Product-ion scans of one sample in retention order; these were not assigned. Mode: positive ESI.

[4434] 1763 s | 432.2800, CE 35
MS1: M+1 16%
strong (>30%): 415.139
medium (5-30%): 416.271

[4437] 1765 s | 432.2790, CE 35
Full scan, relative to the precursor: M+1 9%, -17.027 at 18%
strong (>30%): 415.113
medium (5-30%): 416.251
weak (<5%): 396.934

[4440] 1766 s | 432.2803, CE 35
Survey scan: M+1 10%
strong (>30%): 415.183
medium (5-30%): 416.225
weak (<5%): 309.110

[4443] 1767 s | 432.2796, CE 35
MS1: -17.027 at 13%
strong (>30%): 415.196
medium (5-30%): 416.269

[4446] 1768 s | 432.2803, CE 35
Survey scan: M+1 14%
strong (>30%): 415.214
medium (5-30%): 416.175

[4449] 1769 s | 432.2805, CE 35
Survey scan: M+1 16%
strong (>30%): 415.124
medium (5-30%): 416.135

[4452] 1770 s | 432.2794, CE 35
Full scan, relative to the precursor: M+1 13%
strong (>30%): 415.211
medium (5-30%): 416.238
weak (<5%): 327.249

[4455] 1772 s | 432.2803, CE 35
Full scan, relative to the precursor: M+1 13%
strong (>30%): 415.139
medium (5-30%): 416.236

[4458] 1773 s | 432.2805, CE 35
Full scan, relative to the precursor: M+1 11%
strong (>30%): 415.190
medium (5-30%): 416.190

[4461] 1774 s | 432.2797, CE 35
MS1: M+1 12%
strong (>30%): 415.181
medium (5-30%): 416.306
weak (<5%): 371.372

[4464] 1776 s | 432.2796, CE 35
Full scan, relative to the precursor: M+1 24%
strong (>30%): 415.163
medium (5-30%): 416.251
weak (<5%): 309.117

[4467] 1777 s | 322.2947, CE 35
strong (>30%): 268.236 275.163 276.014 276.991 280.105 280.989 281.978 287.164 303.155 304.003 305.011
medium (5-30%): 148.981 191.026 205.109 209.097 212.148 220.931 227.151 249.161 263.161 266.308 279.309 285.156 288.199 291.177 292.260 296.714 306.031

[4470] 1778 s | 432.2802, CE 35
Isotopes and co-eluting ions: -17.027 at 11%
strong (>30%): 415.163
medium (5-30%): 416.216

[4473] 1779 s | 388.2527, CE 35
strong (>30%): 371.208
medium (5-30%): 372.247

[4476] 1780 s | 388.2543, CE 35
strong (>30%): 371.141
medium (5-30%): 372.159

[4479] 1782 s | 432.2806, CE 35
strong (>30%): 415.148
medium (5-30%): 416.193

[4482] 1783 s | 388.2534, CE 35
strong (>30%): 371.207
medium (5-30%): 372.247

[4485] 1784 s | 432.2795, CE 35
strong (>30%): 415.173
medium (5-30%): 416.283

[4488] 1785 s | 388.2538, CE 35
strong (>30%): 371.219
medium (5-30%): 372.252

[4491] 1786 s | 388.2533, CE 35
strong (>30%): 371.160
medium (5-30%): 372.168

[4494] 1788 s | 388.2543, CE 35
strong (>30%): 371.150
medium (5-30%): 372.250

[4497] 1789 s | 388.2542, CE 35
strong (>30%): 371.118
medium (5-30%): 372.152

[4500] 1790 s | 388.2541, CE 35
strong (>30%): 371.194
medium (5-30%): 372.291

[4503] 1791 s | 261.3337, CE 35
strong (>30%): 97.956 140.109 186.087 204.119 218.798 220.034 221.006 242.159 243.057 244.077
medium (5-30%): 118.001 140.856 144.028 147.052 185.022 189.110 201.041 202.258 205.223 207.215 214.925 215.926 216.894 222.131 227.086 233.270 238.821 245.249

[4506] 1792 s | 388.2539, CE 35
strong (>30%): 371.163
medium (5-30%): 372.200

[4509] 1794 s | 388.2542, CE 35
strong (>30%): 371.159
medium (5-30%): 372.282

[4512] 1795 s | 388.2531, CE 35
strong (>30%): 371.106
medium (5-30%): 372.127

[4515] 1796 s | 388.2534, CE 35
strong (>30%): 371.206
medium (5-30%): 372.234

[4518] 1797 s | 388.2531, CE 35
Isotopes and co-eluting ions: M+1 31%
strong (>30%): 371.114
medium (5-30%): 372.200

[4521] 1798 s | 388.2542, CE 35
strong (>30%): 371.154
medium (5-30%): 372.177

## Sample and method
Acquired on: LTQ-FT (Thermo Fisher Scientific)
Run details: a blank or control run
Project: Lotus japonicus flower metabolite analysis
